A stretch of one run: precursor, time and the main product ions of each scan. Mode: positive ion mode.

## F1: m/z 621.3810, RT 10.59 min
611.414|100.0, 610.823|70.9, 539.285|54.2, 406.325|60.4, 365.853|53.1, 265.152|60.4, 177.118|60.4

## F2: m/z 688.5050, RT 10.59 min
688.500|32.6, 672.497|27.9, 671.496|36.4, 592.731|10.1, 503.301|12.3, 309.199|12.2, 301.273|17.4, 257.246|18.8, 213.229|12.2, 177.111|41.6, 169.197|10.8, 133.087|100.0, 117.090|14.6, 89.061|48.6

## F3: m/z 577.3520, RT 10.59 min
559.425|41.7, 533.354|100.0, 312.155|47.2, 269.252|45.2

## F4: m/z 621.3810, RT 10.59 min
501.306|100.0

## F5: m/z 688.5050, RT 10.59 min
672.497|15.0, 671.499|54.6, 503.317|23.9, 301.283|13.3, 301.268|10.7, 257.248|42.1, 221.145|21.8, 213.222|22.5, 177.112|74.2, 169.200|12.0, 161.112|8.7, 133.093|36.4, 133.086|100.0, 89.060|50.1

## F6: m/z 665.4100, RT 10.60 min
665.491|1.1, 665.425|100.0, 665.362|1.6, 665.320|0.5

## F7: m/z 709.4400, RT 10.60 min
709.620|0.8, 709.584|0.8, 709.517|1.7, 709.450|100.0, 709.391|1.1

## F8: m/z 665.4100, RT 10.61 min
665.425|100.0, 665.352|0.9, 664.466|0.9

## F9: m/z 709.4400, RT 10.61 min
709.451|100.0, 709.370|1.5, 708.496|0.6

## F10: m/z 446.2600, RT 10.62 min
429.238|75.6, 405.251|84.5, 405.233|73.4, 405.190|86.7, 403.334|73.4, 357.347|100.0, 319.234|80.0, 305.240|77.8, 293.813|86.7, 222.111|68.9, 220.168|86.7, 206.161|77.8, 170.928|88.9, 132.082|91.1

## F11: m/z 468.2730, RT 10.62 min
460.269|46.2, 406.296|41.4, 386.177|100.0, 385.184|43.3, 344.826|65.4, 325.113|45.2, 282.286|53.9, 282.274|36.5, 214.141|37.5, 200.157|31.7, 194.099|39.4, 154.091|31.7, 133.087|86.5, 89.058|83.7

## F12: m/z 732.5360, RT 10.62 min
732.546|100.0, 716.528|32.0, 715.526|49.8, 301.273|11.1, 257.255|49.0, 257.242|12.5, 225.822|15.6, 221.138|18.4, 177.113|51.2, 133.095|29.2, 133.086|96.2, 127.158|13.2, 89.062|35.2, 89.057|20.5

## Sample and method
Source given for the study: cover crops
Preparation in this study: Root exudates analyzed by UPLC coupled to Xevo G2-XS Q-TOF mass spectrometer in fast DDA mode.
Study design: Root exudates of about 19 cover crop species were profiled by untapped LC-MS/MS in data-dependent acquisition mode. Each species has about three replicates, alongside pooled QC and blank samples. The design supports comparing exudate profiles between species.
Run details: material: root exudate
Project: CoverCrop RootExudates LCMS/MS DDA
Tags: cover crops
